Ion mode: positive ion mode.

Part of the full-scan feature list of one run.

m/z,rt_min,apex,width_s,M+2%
572.242,4.38,8.9e3,3,-
782.566,4.38,8.7e3,3,-
412.651,4.38,8.4e3,2,-
780.548,4.38,7.7e3,3,-
315.124,4.38,7.2e3,3,-
477.300,4.38,6.8e3,2,-
520.236,4.38,6.7e3,2,-
504.492,4.38,6.2e3,2,-
588.215,4.38,6.0e3,3,-
488.520,4.38,6.0e3,2,-
323.619,4.38,5.7e3,3,-
209.133,4.38,5.5e3,3,-
589.234,4.38,5.4e3,3,-
359.176,4.38,4.8e3,3,-
303.616,4.38,4.5e3,3,-
472.305,4.39,1.3e4,2,-
433.311,4.39,7.1e3,3,-
529.294,4.39,1.4e4,3,-
339.269,4.39,7.8e3,3,-
256.151,4.39,7.5e3,3,-
414.507,4.39,5.9e3,2,-
627.534,4.41,5.0e3,46,-
236.999,4.42,5.2e3,3,-
400.249,4.44,4.6e3,3,-
416.248,4.45,4.6e3,5,-
237.002,4.46,5.3e3,2,-
126.990,4.46,4.7e3,3,-
522.279,4.48,1.6e4,3,-
544.267,4.48,5.8e3,3,-
316.053,4.51,1.5e4,1,-
188.919,4.51,1.5e4,1,-
280.097,4.51,9.3e3,2,-
231.907,4.51,9.1e3,17,-
273.956,4.51,8.2e3,3,-
126.990,4.52,4.6e3,4,-
177.952,4.53,5.5e3,35,-
181.122,4.54,4.6e3,2,-
557.217,4.56,1.1e4,3,-
414.300,4.59,7.6e3,2,-
126.995,4.59,4.8e3,6,-
255.945,4.60,1.1e4,8,-
287.173,4.60,7.6e3,3,-
272.936,4.62,7.8e3,5,-
367.137,4.62,6.3e3,3,-
236.999,4.62,6.1e3,11,-
126.990,4.64,5.1e3,22,-
250.177,4.64,1.2e4,7,-
142.976,4.67,3.7e4,218,-
448.305,4.67,1.4e4,3,-
255.942,4.67,1.2e4,2,-
301.074,4.67,5.2e3,71,-
477.229,4.68,3.6e4,2,32
271.188,4.70,1.0e4,3,-
292.149,4.73,1.9e4,3,-
760.580,4.73,6.8e3,27,-
115.961,4.73,5.2e3,76,-
583.255,4.74,6.8e3,3,-
231.907,4.76,6.8e3,7,-
236.999,4.76,6.2e3,22,-
147.035,4.76,4.9e3,82,-
156.041,4.77,1.1e4,245,-
215.093,4.77,5.5e3,141,-
165.046,4.77,7.0e3,128,-
130.967,4.79,3.1e4,30,-
208.943,4.80,7.4e3,163,-
272.933,4.82,8.3e3,22,-
353.158,4.83,6.2e3,3,-
218.148,4.84,4.8e3,3,-
309.130,4.86,1.7e4,2,-
365.277,4.86,4.8e3,4,-
82.014,4.87,6.7e3,260,-
987.226,4.88,5.8e3,3,-
274.442,4.89,1.6e4,2,-
299.183,4.90,1.3e4,3,-
335.182,4.90,9.4e3,2,-
256.145,4.90,3.0e4,3,-
782.564,4.90,1.3e4,3,-
307.127,4.90,8.0e3,3,-
635.216,4.90,6.8e3,3,-
351.178,4.90,6.1e3,3,-
921.601,4.90,5.5e3,2,-
547.303,4.90,5.1e3,3,-
171.138,4.90,5.0e3,2,-
115.053,4.90,5.0e3,3,-
247.141,4.91,3.7e4,3,-
414.773,4.91,3.1e4,2,-
937.581,4.91,3.1e4,2,15
488.770,4.91,2.3e4,2,-
321.257,4.91,2.1e4,3,-
534.273,4.91,2.1e4,3,-
494.285,4.91,2.0e4,3,-
415.775,4.91,1.9e4,2,-
226.628,4.91,1.8e4,3,-
506.277,4.91,1.7e4,3,-
529.293,4.91,1.6e4,3,-
618.224,4.91,1.3e4,3,16
488.493,4.91,1.3e4,2,-
472.525,4.91,1.2e4,2,-
236.133,4.91,1.2e4,2,-
279.092,4.91,1.2e4,74,-
